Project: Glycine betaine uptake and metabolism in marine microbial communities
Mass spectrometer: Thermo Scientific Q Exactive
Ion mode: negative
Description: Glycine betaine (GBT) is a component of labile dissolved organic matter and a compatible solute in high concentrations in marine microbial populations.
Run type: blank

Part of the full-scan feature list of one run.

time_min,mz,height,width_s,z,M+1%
13.94,176.9970,7.9e5,11,-,-
13.96,194.9271,1.4e8,15,1,0
13.96,314.8648,3.8e6,14,1,13
13.96,97.2048,9.6e5,10,-,-
13.96,60.8697,9.5e5,12,-,-
13.97,216.9092,3.6e6,17,-,-
13.97,195.9266,2.4e6,15,-,-
13.97,292.8954,1.3e6,10,-,-
13.97,330.8422,1.1e6,12,-,-
13.99,216.8968,1.6e6,20,-,-
14.00,106.0400,8.5e6,8,-,-
14.00,83.0239,2.2e6,12,-,-
14.00,60.9830,1.8e6,10,-,-
14.04,60.9919,8.0e8,466,1,1
14.10,136.9391,1.9e6,26,-,-
14.10,118.9410,1.5e6,22,-,-
14.12,62.9961,8.9e6,415,-,-
14.12,61.0003,1.9e6,35,-,-
14.13,106.0400,9.8e6,6,-,-
14.13,107.0353,4.3e6,4,-,-
14.13,109.0397,2.5e6,7,-,-
14.13,145.0512,1.5e6,4,-,-
14.13,91.0290,1.5e6,4,-,-
14.13,131.0354,1.1e6,4,-,-
14.13,120.0557,8.5e5,8,-,-
14.13,121.0509,8.1e5,9,-,-
14.13,92.0243,7.8e5,7,-,-
14.15,88.9869,1.9e6,16,-,-
14.15,60.9668,1.2e6,22,-,-
14.15,61.0166,8.4e5,26,-,-
14.16,60.9832,1.5e6,14,-,-
14.18,132.0558,1.8e6,4,-,-
14.18,130.0401,8.1e5,4,-,-
14.18,68.0130,7.9e5,8,-,-
14.18,148.0508,7.8e5,7,-,-
14.23,60.9957,7.7e6,10,-,-
14.23,60.9833,1.7e6,10,-,-
14.29,60.9667,9.5e5,5,-,-
14.33,60.9831,1.5e6,7,-,-
14.33,60.8696,7.7e5,7,-,-
14.41,80.9640,1.1e6,113,-,-
14.42,61.0009,1.5e6,7,-,-
14.46,60.8697,7.8e5,13,-,-
14.46,60.9667,7.7e5,15,-,-
14.47,60.9831,1.4e6,12,-,-
14.52,61.0166,7.8e5,6,-,-
14.54,96.9590,1.8e6,18,-,-
14.60,60.9832,1.4e6,8,-,-
14.63,109.0397,1.6e6,13,-,-
14.65,60.9959,6.1e6,7,-,-
14.68,61.0001,1.5e6,37,-,-
14.78,60.9829,1.1e6,7,-,-
14.79,60.8696,8.0e5,5,-,-
14.84,60.9830,1.4e6,4,-,-
14.86,60.8696,8.1e5,8,-,-
14.89,60.9831,1.4e6,8,-,-
14.97,65.0133,1.4e6,5,-,-
15.02,60.9667,8.4e5,15,-,-
15.05,60.9831,1.6e6,11,-,-
15.08,60.8696,8.0e5,11,-,-
15.22,60.9833,1.3e6,18,-,-
15.27,83.0239,1.9e6,10,-,-
15.30,74.9926,1.6e6,77,-,-
15.37,60.9831,1.4e6,24,-,-
15.38,90.9702,1.3e6,166,-,-
15.40,60.9958,7.0e6,92,-,-
15.40,107.0352,3.4e6,18,-,-
15.41,61.0005,1.6e6,36,-,-
15.41,116.9275,1.1e6,35,-,-
15.41,122.0349,1.1e6,9,-,-
15.45,106.0400,1.0e7,18,1,5
15.45,109.0397,3.5e6,13,1,5
15.45,83.0239,3.1e6,8,-,-
15.45,65.0133,1.8e6,8,-,-
15.45,145.0511,1.7e6,13,-,-
15.45,91.0291,1.6e6,13,-,-
15.45,163.0618,1.4e6,10,-,-
15.45,136.0507,1.3e6,11,-,-
15.45,68.0130,1.2e6,11,-,-
15.45,148.0508,1.1e6,12,-,-
15.45,92.0243,1.1e6,12,-,-
15.45,66.0086,1.0e6,8,-,-
15.45,134.0351,1.0e6,12,-,-
15.45,107.0240,8.3e5,8,-,-
15.45,121.0509,8.1e5,20,-,-
15.45,131.0354,8.0e5,12,-,-
15.49,82.0287,7.8e5,7,-,-
15.63,60.9669,8.5e5,7,-,-
15.68,60.9831,1.5e6,18,-,-
15.78,61.0005,1.5e6,64,-,-
15.84,61.0009,1.2e6,9,-,-
15.88,60.9829,1.4e6,8,-,-
15.98,107.0352,3.2e6,10,-,-
15.98,132.0558,1.8e6,6,1,8
15.98,145.0511,1.5e6,10,-,-
16.01,61.0008,1.3e6,8,-,-
16.07,65.0133,1.3e6,9,-,-
16.07,134.0351,7.9e5,5,-,-
16.11,60.9668,1.1e6,7,-,-
16.26,60.9668,9.5e5,7,-,-
